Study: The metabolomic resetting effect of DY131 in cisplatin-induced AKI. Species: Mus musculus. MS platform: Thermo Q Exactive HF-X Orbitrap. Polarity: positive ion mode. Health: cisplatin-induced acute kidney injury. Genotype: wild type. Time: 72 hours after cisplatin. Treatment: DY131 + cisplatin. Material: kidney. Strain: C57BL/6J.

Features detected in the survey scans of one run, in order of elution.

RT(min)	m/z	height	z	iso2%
5.79	197.1	7.8e4	-	-
5.79	317.1	4.6e4	-	-
5.79	270.2	4.3e4	-	-
5.79	110.1	3.5e4	-	-
5.79	290.1	1.6e4	-	-
5.79	348.0	1.4e4	-	-
5.79	75.1	1.3e4	-	-
5.80	131.1	3.7e5	-	-
5.80	229.2	9.8e4	-	-
5.82	217.1	2.2e5	-	-
5.84	256.1	1.3e5	-	-
5.84	268.0	1.2e5	-	-
5.84	177.1	8.8e4	-	-
5.84	166.1	6.5e4	-	-
5.84	213.0	4.0e4	-	-
5.84	282.1	3.2e4	-	-
5.84	344.1	2.8e4	-	-
5.84	196.0	2.6e4	-	-
5.84	138.1	1.9e4	-	-
5.84	346.2	1.9e4	-	-
5.84	212.2	1.3e4	-	-
5.85	269.1	4.3e4	-	-
5.87	84.1	3.1e5	-	-
5.87	257.1	1.9e5	1	-
5.87	159.2	1.0e5	-	-
5.87	179.1	1.7e4	-	-
5.88	148.0	3.5e5	-	-
5.88	169.3	2.9e5	-	-
5.88	146.1	2.2e5	-	-
5.88	89.1	6.2e4	-	-
5.88	237.2	3.9e4	-	-
5.88	195.0	3.8e4	-	-
5.88	292.0	2.4e4	-	-
5.90	200.1	3.9e5	-	-
5.90	117.1	2.6e5	-	-
5.90	228.1	1.6e5	-	-
5.90	100.1	9.1e4	-	-
5.90	267.1	8.6e4	-	-
5.90	113.1	8.6e4	-	-
5.90	95.1	6.2e4	-	-
5.90	145.1	5.0e4	-	-
5.90	536.2	1.8e4	-	-
5.90	334.1	1.5e4	-	-
5.91	139.1	2.4e5	-	-
5.91	208.2	2.0e5	-	-
5.91	168.1	8.5e4	-	-
5.91	108.1	4.6e4	-	-
5.91	129.1	4.1e4	-	-
5.91	225.2	3.0e4	-	-
5.91	354.2	2.4e4	-	-
5.91	180.1	2.2e4	-	-
5.93	186.1	3.6e5	-	-
5.93	90.1	2.0e5	-	-
5.93	143.1	9.0e4	-	-
5.93	207.1	8.4e4	-	-
5.93	252.1	3.2e4	-	-
5.93	172.1	2.1e4	-	-
5.93	228.2	1.5e4	-	-
5.95	97.1	1.2e5	-	-
5.95	124.1	9.7e4	-	-
5.95	216.1	4.1e4	-	-
5.95	197.1	2.0e4	-	-
5.95	327.2	1.8e4	-	-
5.96	328.2	1.8e4	-	-
5.98	292.2	3.9e5	1	-
5.98	160.1	3.9e5	-	-
5.98	176.1	7.3e4	-	-
5.98	149.1	2.6e4	-	-
5.98	181.2	2.3e4	-	-
5.98	362.1	1.9e4	-	-
5.98	238.2	1.8e4	-	-
6.00	242.1	8.3e4	-	-
6.00	243.1	7.3e4	-	-
6.00	235.9	4.9e4	-	-
6.00	237.2	4.3e4	-	-
6.00	288.3	4.2e4	-	-
6.00	225.2	3.5e4	-	-
6.00	209.2	2.8e4	-	-
6.00	244.1	2.5e4	-	-
6.00	178.1	2.4e4	-	-
6.00	240.0	1.6e4	-	-
6.00	322.2	9.8e3	-	-
6.00	271.1	9.4e3	-	-
6.01	112.1	2.1e5	-	-
6.01	200.1	1.3e5	-	-
6.01	125.1	8.7e4	-	-
6.01	217.1	1.1e4	-	-
6.03	87.1	2.1e5	-	-
6.03	83.1	1.6e5	-	-
6.03	182.0	1.2e5	1	-
6.03	189.1	4.6e4	-	-
6.03	432.2	2.2e4	-	-
6.04	344.2	1.1e5	-	-
6.04	262.1	4.8e4	-	-
6.04	281.1	2.7e4	-	-
6.04	296.1	2.0e4	-	-
6.06	103.1	3.5e5	-	-
6.06	128.1	2.4e5	-	-
6.06	101.1	1.3e5	-	-
6.06	98.1	6.0e4	-	-
6.06	190.1	4.2e4	-	-
6.06	211.0	3.8e4	-	-
6.06	356.0	1.5e4	-	-
6.06	210.2	1.1e4	-	-
6.08	316.2	2.3e5	-	-
6.08	226.2	8.5e4	-	-
6.08	203.1	6.4e4	-	-
6.08	289.2	6.3e4	-	-
6.08	152.1	6.0e4	-	-
6.08	233.9	4.9e4	-	-
6.08	300.1	2.8e4	-	-
6.09	174.1	3.0e5	-	-
6.09	346.2	1.4e5	-	-
6.09	163.1	7.2e4	-	-
6.09	88.1	5.5e4	-	-
6.09	194.2	4.8e4	-	-
6.09	254.1	3.2e4	-	-
6.11	469.1	2.6e5	-	-
6.11	257.1	1.6e5	-	-
6.11	215.1	1.2e5	-	-
6.11	161.1	1.1e5	-	-
6.11	213.1	6.0e4	-	-
6.11	359.1	5.5e4	-	-
6.11	276.1	3.9e4	-	-
6.11	224.1	3.8e4	-	-
6.11	80.0	3.7e4	-	-
6.12	173.0	2.1e5	-	-
6.12	431.1	7.4e4	-	-
6.17	175.0	2.3e5	-	-
6.17	131.0	1.8e5	-	-
6.17	75.3	8.6e4	-	-
6.18	285.0	3.7e5	-	-
6.18	81.0	8.2e4	-	-
6.18	74.1	7.0e4	-	-
6.20	121.0	1.4e5	-	-
6.21	356.9	4.0e5	-	-
6.21	340.9	3.9e5	-	-
6.21	422.9	3.1e5	-	-
6.21	203.0	1.7e5	-	-
6.23	380.9	4.0e5	-	-
6.23	446.9	3.3e5	-	-
6.24	161.5	3.5e5	-	-
6.24	162.7	3.4e5	-	-
6.26	139.1	2.9e5	-	-
6.28	208.2	2.5e5	-	-
6.28	203.1	1.5e5	-	-
6.28	198.1	1.0e5	-	-
6.29	230.1	1.8e5	-	-
6.29	98.1	4.9e4	-	-
6.31	108.1	1.7e5	-	-
6.31	245.1	1.6e5	-	-
6.31	153.1	7.1e4	-	-
6.32	175.1	2.4e5	-	-
6.34	87.1	1.8e5	-	-
6.34	160.1	7.4e4	-	-
6.34	237.2	6.0e4	-	-
6.34	140.1	5.3e4	-	-
6.34	536.2	2.4e4	-	-
6.35	169.1	2.5e5	-	-
6.35	226.2	7.6e4	-	-
6.35	153.1	5.1e4	-	-
6.35	273.1	4.2e4	-	-
6.35	235.9	4.1e4	-	-
6.35	231.1	2.9e4	-	-
6.37	83.1	3.4e5	-	-
6.37	127.1	8.4e4	-	-
6.37	274.2	4.7e4	-	-
6.37	225.2	4.1e4	-	-
6.38	199.1	2.0e5	-	-
6.38	288.3	4.4e4	-	-
6.38	252.1	4.0e4	-	-
6.38	216.1	3.4e4	-	-
6.40	197.1	1.9e5	-	-
6.40	243.1	1.8e5	-	-
6.40	190.1	1.7e5	-	-
6.40	176.1	1.6e5	-	-
6.40	367.1	1.5e5	-	-
6.40	213.1	9.4e4	-	-
6.40	159.0	7.8e4	-	-
6.40	227.1	7.7e4	-	-
6.40	167.0	3.9e4	-	-
6.40	82.0	3.5e4	-	-
6.40	221.1	2.0e4	-	-
6.40	328.2	1.7e4	-	-
6.42	76.0	3.1e5	-	-
6.42	139.1	2.4e5	-	-
6.42	278.1	2.1e5	-	-
6.42	214.1	1.1e5	-	-
6.42	156.1	7.1e4	-	-
6.42	294.0	7.0e4	-	-
6.42	430.2	6.3e4	-	-
6.42	143.1	6.2e4	-	-
6.42	119.1	5.5e4	-	-
6.42	386.1	4.2e4	-	-
6.42	233.0	4.0e4	-	-
6.42	223.0	3.8e4	-	-
6.42	173.1	3.8e4	-	-
6.42	379.1	3.2e4	-	-
6.42	501.2	1.9e4	-	-
6.43	168.1	7.9e4	-	-
6.43	310.2	4.2e4	-	-
6.45	272.1	4.3e4	-	-
6.45	365.1	4.3e4	-	-
6.45	201.0	3.4e4	-	-
6.45	433.1	2.8e4	-	-
6.45	177.1	2.3e4	-	-
6.46	246.1	1.9e5	-	-
6.46	276.1	1.8e5	-	-
6.46	288.1	1.1e5	-	-
6.46	224.1	4.0e4	-	-
6.46	270.1	4.0e4	-	-
6.46	402.1	3.1e4	-	-
6.48	279.1	2.9e5	-	-
6.48	204.0	9.7e4	-	-
6.48	220.1	8.1e4	-	-
6.48	158.1	7.6e4	-	-
6.48	150.0	5.3e4	-	-
6.48	281.1	3.2e4	-	-
6.49	362.2	1.4e5	-	-
6.49	226.2	1.1e5	-	-
6.49	182.1	1.0e5	-	-
6.49	330.2	6.9e4	-	-
6.49	233.9	4.5e4	-	-
6.49	178.0	2.4e4	-	-
6.51	260.1	3.3e5	-	-
6.51	166.1	2.3e5	-	-
6.51	141.1	1.8e5	-	-
6.51	422.1	1.5e5	-	-
6.51	160.1	1.2e5	-	-
6.51	157.1	1.1e5	-	-
6.51	275.1	5.9e4	-	-
6.51	188.0	4.1e4	-	-
6.51	298.1	1.5e4	-	-
6.53	174.1	3.9e5	-	-
6.53	206.1	1.4e5	-	-
6.53	268.1	4.0e4	-	-
6.53	204.1	3.4e4	-	-
6.54	208.2	2.7e5	1	-
6.54	165.1	2.2e5	-	-
6.54	359.2	2.1e5	-	-
6.54	302.2	1.9e5	-	-
6.54	288.2	5.8e4	-	-
6.54	143.1	3.2e4	-	-
6.56	112.1	1.5e5	-	-
6.56	95.1	9.3e4	-	-
6.56	310.1	8.2e4	-	-
6.56	274.1	7.2e4	-	-
6.57	231.2	3.9e5	1	-
6.57	216.1	2.0e5	-	-
6.57	146.6	1.3e5	-	-
6.57	276.2	7.8e4	-	-
6.57	337.1	5.2e4	-	-
6.59	214.1	2.4e5	-	-
6.59	139.1	2.4e5	-	-
6.59	151.0	2.1e5	-	-
6.59	359.1	1.6e5	-	-
6.59	152.0	1.5e5	-	-
6.59	97.1	1.4e5	-	-
6.59	203.1	1.3e5	-	-
6.59	207.0	1.3e5	-	-
6.59	187.0	8.7e4	-	-
6.59	353.1	8.0e4	-	-
6.59	332.1	7.0e4	-	-
6.59	527.1	6.1e4	-	-
6.59	145.1	5.5e4	-	-
6.59	267.1	3.9e4	-	-
6.60	220.1	2.8e5	-	-
6.60	236.1	2.1e5	-	-
6.60	141.1	1.8e5	-	-
6.60	301.1	7.1e4	-	-
6.60	239.1	3.5e4	-	-
6.60	207.2	3.4e4	-	-
6.60	446.1	3.2e4	-	-
6.62	243.0	1.2e5	-	-
6.62	113.1	7.9e4	-	-
6.62	256.3	6.7e4	-	-
6.63	358.2	2.5e5	-	-
6.63	234.1	1.3e5	-	-
6.63	270.1	8.2e4	-	-
6.63	375.1	6.9e4	-	-
6.63	201.0	2.2e4	-	-
6.65	262.1	1.6e5	-	-
6.66	247.1	2.4e5	-	-
6.66	213.1	1.2e5	-	-
6.66	362.2	9.8e4	-	-
6.66	105.1	6.8e4	-	-
6.66	212.0	6.6e4	-	-
6.66	155.1	5.4e4	-	-
6.68	346.2	2.5e5	-	-
6.68	216.1	1.3e5	-	-
6.68	126.1	9.8e4	-	-
6.68	200.1	6.9e4	-	-
6.68	194.2	5.9e4	-	-
6.68	238.1	3.0e4	-	-
6.70	175.1	3.1e5	-	-
6.70	153.1	1.0e5	-	-
6.70	225.2	8.3e4	-	-
6.70	202.1	7.8e4	-	-
6.70	237.2	6.7e4	-	-
6.71	371.1	3.5e5	-	-
6.71	186.1	2.5e5	-	-
6.71	139.1	2.3e5	-	-
6.71	307.0	1.6e5	-	-
6.71	212.1	1.4e5	-	-
6.71	325.1	1.4e5	-	-
6.77	86.1	3.9e5	-	-
6.77	99.0	3.1e5	-	-
6.77	240.1	2.2e5	-	-
6.77	140.0	2.1e5	-	-
6.80	146.1	1.0e5	-	-
6.82	208.2	3.2e5	-	-
6.83	348.2	3.0e5	-	-
6.83	118.1	2.4e5	-	-
6.85	307.0	3.3e5	-	-
6.85	385.1	2.8e5	-	-
6.85	88.0	2.6e5	-	-
6.85	325.1	2.4e5	-	-
6.86	371.1	1.4e5	-	-
6.86	175.1	1.4e5	-	-
6.86	157.1	5.2e4	-	-
6.88	275.1	3.5e5	-	-
6.88	91.1	1.5e5	-	-
6.88	269.0	1.3e5	-	-
6.88	113.1	1.1e5	-	-
6.89	99.0	3.3e5	-	-
6.89	254.0	3.2e5	-	-
6.89	173.0	2.7e5	-	-
6.89	233.1	2.2e5	-	-
6.89	361.2	2.1e5	-	-
6.89	140.0	2.0e5	-	-
6.89	453.1	1.4e5	-	-
6.89	153.1	9.1e4	-	-
6.91	234.1	3.2e5	-	-
6.91	348.2	2.1e5	-	-
6.91	194.1	8.8e4	-	-
6.91	354.2	5.7e4	-	-
6.94	348.1	3.6e5	-	-
6.94	241.1	1.2e5	-	-
6.94	364.1	1.1e5	-	-
6.94	243.1	1.0e5	-	-
6.96	139.1	2.3e5	-	-
6.96	236.0	5.9e4	-	-
6.96	310.2	5.8e4	-	-
6.97	147.6	3.4e5	-	-
6.97	189.1	2.9e5	-	-
6.97	89.1	1.4e5	-	-
6.97	317.1	9.9e4	-	-
6.97	214.0	8.6e4	-	-
6.99	208.2	2.5e5	-	-
6.99	80.0	5.0e4	-	-
7.00	192.0	2.4e5	-	-
7.00	109.1	1.3e5	-	-
7.02	365.1	1.7e5	-	-
7.02	381.1	1.1e5	-	-
7.03	388.2	1.3e5	-	-
7.03	485.1	6.6e4	-	-
7.03	359.1	4.5e4	-	-
7.03	209.1	4.1e4	-	-
7.05	225.2	1.8e5	-	-
7.05	343.2	7.8e4	-	-
7.05	387.2	2.9e4	-	-
7.06	202.1	2.3e5	-	-
7.06	310.2	5.2e4	-	-
7.06	201.1	3.8e4	-	-
7.06	375.1	3.7e4	-	-
7.06	318.2	2.8e4	-	-
7.08	208.2	2.7e5	-	-
7.08	615.3	1.0e5	-	-
7.08	286.1	8.2e4	-	-
7.08	283.1	3.9e4	-	-
7.08	168.1	3.1e4	-	-
7.08	183.1	3.0e4	-	-
7.09	302.1	1.6e5	-	-
7.09	439.1	1.2e5	-	-
7.09	358.1	6.9e4	-	-
7.09	572.1	6.2e4	-	-
7.09	324.1	4.2e4	-	-
7.09	167.0	3.4e4	-	-
7.11	88.0	2.0e5	-	-
7.11	269.1	1.5e5	-	-
7.11	106.1	6.0e4	-	-
7.11	200.1	3.2e4	-	-
7.12	303.1	1.7e5	-	-
7.12	260.2	1.7e5	-	-
7.12	190.1	8.1e4	-	-
7.12	138.1	5.8e4	-	-
7.12	248.1	4.3e4	-	-
7.12	345.1	3.6e4	-	-
7.12	158.1	3.1e4	-	-
7.14	361.2	3.2e5	1	-
7.14	263.1	2.6e5	-	-
7.14	320.1	1.8e5	-	-
7.14	275.1	9.1e4	-	-
7.16	264.1	3.9e5	-	-
7.16	256.1	3.6e5	-	-
7.16	184.1	3.5e5	1	-
7.16	128.1	3.1e5	-	-
7.16	292.1	1.9e5	-	-
7.16	286.1	9.0e4	-	-
7.16	194.2	8.2e4	-	-
